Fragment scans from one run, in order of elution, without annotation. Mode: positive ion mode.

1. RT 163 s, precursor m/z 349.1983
m/z:349.1996, relInt:100
m/z:317.1113, relInt:17
m/z:313.1160, relInt:6

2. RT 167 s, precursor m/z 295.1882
m/z:295.1888, relInt:100
m/z:107.0491, relInt:5
m/z:237.1099, relInt:4
m/z:278.1762, relInt:4
m/z:277.0859, relInt:3
m/z:277.1417, relInt:3
m/z:147.0439, relInt:2
m/z:72.0814, relInt:2
m/z:163.0403, relInt:2
m/z:133.0648, relInt:2

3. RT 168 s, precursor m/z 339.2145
m/z:339.2153, relInt:100
m/z:114.0911, relInt:9
m/z:152.0688, relInt:8
m/z:186.1124, relInt:7
m/z:221.1144, relInt:5
m/z:322.2030, relInt:5
m/z:155.1612, relInt:4
m/z:265.1824, relInt:4
m/z:276.1682, relInt:4
m/z:132.8904, relInt:4

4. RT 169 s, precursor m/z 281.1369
m/z:281.1358, relInt:100
m/z:263.0700, relInt:16
m/z:237.0524, relInt:7
m/z:185.9379, relInt:7
m/z:82.9403, relInt:6

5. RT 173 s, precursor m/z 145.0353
m/z:122.0194, relInt:100
m/z:118.0653, relInt:12
m/z:97.0079, relInt:8
m/z:121.9664, relInt:7
m/z:117.0700, relInt:4
m/z:84.9601, relInt:3

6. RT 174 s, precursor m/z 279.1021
m/z:251.1069, relInt:100
m/z:279.0987, relInt:56
m/z:147.0442, relInt:44
m/z:119.0494, relInt:17
m/z:249.0919, relInt:14
m/z:252.1106, relInt:7
m/z:261.0926, relInt:7
m/z:107.0498, relInt:6
m/z:233.0964, relInt:5
m/z:223.1128, relInt:5

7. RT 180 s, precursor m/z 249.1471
m/z:249.1467, relInt:100
m/z:189.0904, relInt:9
m/z:86.0969, relInt:8
m/z:165.0916, relInt:8
m/z:135.0446, relInt:7
m/z:81.0704, relInt:7
m/z:238.0181, relInt:6
m/z:121.1016, relInt:6
m/z:170.9749, relInt:6
m/z:79.9610, relInt:5

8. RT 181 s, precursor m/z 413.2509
m/z:413.2534, relInt:100
m/z:84.0810, relInt:9
m/z:172.0983, relInt:8
m/z:123.0421, relInt:6
m/z:127.1002, relInt:5

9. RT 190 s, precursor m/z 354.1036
m/z:354.1028, relInt:100
m/z:130.0860, relInt:15
m/z:84.0811, relInt:12
m/z:290.1759, relInt:11
m/z:226.7387, relInt:9
m/z:146.8998, relInt:8
m/z:336.1852, relInt:8
m/z:155.1742, relInt:8

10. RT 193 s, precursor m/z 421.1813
m/z:233.0765, relInt:100
m/z:383.1651, relInt:39
m/z:401.1751, relInt:21
m/z:251.0886, relInt:13
m/z:421.1779, relInt:10
m/z:377.1460, relInt:6
m/z:189.1119, relInt:6
m/z:355.1727, relInt:5
m/z:234.0794, relInt:5
m/z:384.1652, relInt:5

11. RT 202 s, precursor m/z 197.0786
m/z:185.0361, relInt:100
m/z:194.0414, relInt:58
m/z:56.9654, relInt:20
m/z:176.0306, relInt:15
m/z:171.0385, relInt:13
m/z:180.0439, relInt:7
m/z:162.0333, relInt:6
m/z:107.0495, relInt:4
m/z:167.0254, relInt:4
m/z:197.0787, relInt:3

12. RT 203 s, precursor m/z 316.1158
m/z:297.1030, relInt:100
m/z:269.1080, relInt:44
m/z:298.1059, relInt:23
m/z:251.0976, relInt:22
m/z:223.1028, relInt:12
m/z:255.0914, relInt:12
m/z:268.1059, relInt:10
m/z:270.1103, relInt:9
m/z:295.0983, relInt:7
m/z:267.1020, relInt:7

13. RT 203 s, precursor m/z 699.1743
m/z:387.0758, relInt:100
m/z:369.0650, relInt:82
m/z:343.0861, relInt:43
m/z:325.0753, relInt:33
m/z:388.0792, relInt:9
m/z:249.0448, relInt:8
m/z:370.0677, relInt:7
m/z:267.0542, relInt:4
m/z:317.1052, relInt:4
m/z:299.0966, relInt:3

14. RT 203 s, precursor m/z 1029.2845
m/z:387.0757, relInt:100
m/z:369.0652, relInt:89
m/z:343.0854, relInt:41
m/z:325.0751, relInt:29
m/z:388.0790, relInt:7
m/z:249.0432, relInt:5
m/z:370.0673, relInt:5
m/z:240.0874, relInt:5
m/z:720.7275, relInt:4
m/z:344.0890, relInt:3

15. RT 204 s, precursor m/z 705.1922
m/z:375.0815, relInt:100
m/z:331.0929, relInt:19
m/z:376.0846, relInt:10
m/z:295.0986, relInt:8

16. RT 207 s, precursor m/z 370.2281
m/z:370.2279, relInt:100
m/z:113.0597, relInt:5
m/z:114.0629, relInt:5
m/z:155.9438, relInt:4

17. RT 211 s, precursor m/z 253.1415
m/z:253.1412, relInt:100
m/z:107.0491, relInt:19
m/z:235.1708, relInt:11
m/z:229.0744, relInt:8
m/z:235.1318, relInt:7
m/z:123.0802, relInt:7
m/z:93.0701, relInt:7
m/z:109.0648, relInt:6
m/z:182.8873, relInt:6
m/z:111.0806, relInt:6

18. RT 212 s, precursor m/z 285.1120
m/z:267.1017, relInt:100
m/z:285.1103, relInt:53
m/z:123.0440, relInt:47
m/z:121.0646, relInt:37
m/z:177.0545, relInt:32
m/z:107.0492, relInt:18
m/z:163.0754, relInt:16
m/z:225.0910, relInt:11
m/z:268.1049, relInt:8
m/z:149.0598, relInt:8

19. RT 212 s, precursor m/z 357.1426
m/z:325.1147, relInt:100
m/z:357.1378, relInt:92
m/z:281.1269, relInt:31
m/z:203.0699, relInt:26
m/z:209.0782, relInt:17
m/z:204.0659, relInt:15
m/z:123.0415, relInt:12
m/z:167.0703, relInt:12
m/z:137.0585, relInt:10
m/z:326.1187, relInt:10

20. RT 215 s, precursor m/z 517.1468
m/z:517.1476, relInt:100
m/z:473.1543, relInt:17
m/z:350.2122, relInt:5
m/z:265.2706, relInt:4
m/z:67.9572, relInt:3
m/z:61.9818, relInt:3
m/z:50.9982, relInt:3

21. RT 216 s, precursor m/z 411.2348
m/z:177.0548, relInt:100
m/z:411.2380, relInt:66
m/z:147.0442, relInt:45
m/z:265.1552, relInt:30
m/z:145.0282, relInt:25
m/z:235.1447, relInt:24
m/z:218.1183, relInt:8
m/z:89.1074, relInt:7
m/z:178.0587, relInt:5
m/z:393.2252, relInt:5

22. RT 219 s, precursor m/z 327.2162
m/z:327.2143, relInt:100
m/z:291.1957, relInt:93
m/z:81.0701, relInt:37
m/z:273.1852, relInt:32
m/z:99.0804, relInt:25
m/z:123.0805, relInt:25
m/z:109.0649, relInt:25
m/z:93.0700, relInt:23
m/z:67.0546, relInt:20
m/z:95.0855, relInt:19

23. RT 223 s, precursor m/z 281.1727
m/z:281.1726, relInt:100
m/z:263.0703, relInt:15
m/z:259.0853, relInt:12
m/z:277.0963, relInt:6
m/z:241.0743, relInt:5
m/z:223.0936, relInt:3
m/z:263.1635, relInt:3
m/z:272.9942, relInt:2
m/z:121.1013, relInt:2
m/z:176.8613, relInt:2

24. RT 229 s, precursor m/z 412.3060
m/z:412.3120, relInt:100
m/z:177.0544, relInt:9
m/z:130.0863, relInt:6
m/z:112.0759, relInt:4
m/z:140.9654, relInt:4
m/z:123.0421, relInt:4
m/z:298.3547, relInt:4
m/z:294.2393, relInt:4
m/z:193.8011, relInt:4
m/z:68.9680, relInt:4

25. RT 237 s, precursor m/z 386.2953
m/z:386.2967, relInt:100
m/z:123.0420, relInt:11
m/z:109.7820, relInt:10
m/z:151.2175, relInt:9
m/z:210.4767, relInt:9
m/z:100.4941, relInt:8

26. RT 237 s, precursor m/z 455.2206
m/z:177.0548, relInt:100
m/z:279.1707, relInt:21
m/z:145.0283, relInt:17
m/z:123.0425, relInt:15
m/z:357.0865, relInt:10
m/z:209.0776, relInt:10
m/z:319.1245, relInt:8
m/z:172.0125, relInt:8
m/z:157.0074, relInt:8
m/z:72.9674, relInt:7

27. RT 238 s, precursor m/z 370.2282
m/z:370.2285, relInt:100
m/z:123.0419, relInt:12
m/z:351.2135, relInt:10
m/z:234.9126, relInt:9
m/z:315.7447, relInt:9
m/z:75.8774, relInt:6

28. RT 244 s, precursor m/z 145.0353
m/z:122.0193, relInt:100
m/z:121.9662, relInt:11
m/z:97.0077, relInt:8
m/z:117.0699, relInt:5

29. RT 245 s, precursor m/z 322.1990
m/z:322.2001, relInt:100
m/z:95.0857, relInt:14
m/z:81.0701, relInt:12
m/z:277.1800, relInt:10
m/z:133.1018, relInt:9
m/z:107.0858, relInt:8
m/z:135.1167, relInt:8
m/z:67.0546, relInt:7
m/z:121.1012, relInt:7
m/z:93.0700, relInt:6

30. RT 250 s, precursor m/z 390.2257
m/z:390.2235, relInt:100
m/z:272.2013, relInt:66
m/z:290.2116, relInt:53
m/z:101.0599, relInt:47
m/z:372.2166, relInt:32
m/z:336.7637, relInt:26
m/z:359.2312, relInt:23
m/z:88.1028, relInt:20
m/z:84.9338, relInt:20
m/z:55.0548, relInt:17

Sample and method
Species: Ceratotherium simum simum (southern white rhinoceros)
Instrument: Q Exactive
Study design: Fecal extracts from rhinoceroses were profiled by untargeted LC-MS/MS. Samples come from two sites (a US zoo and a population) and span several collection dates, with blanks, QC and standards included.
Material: feces
Setting: zoo
Method: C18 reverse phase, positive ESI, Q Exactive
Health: healthy
Extract: methanol-water (1:1)
Latitude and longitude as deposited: 32.88 N, 117.23 W
Sex: female
Project: SD Zoo - Rhino fecal samples 2019
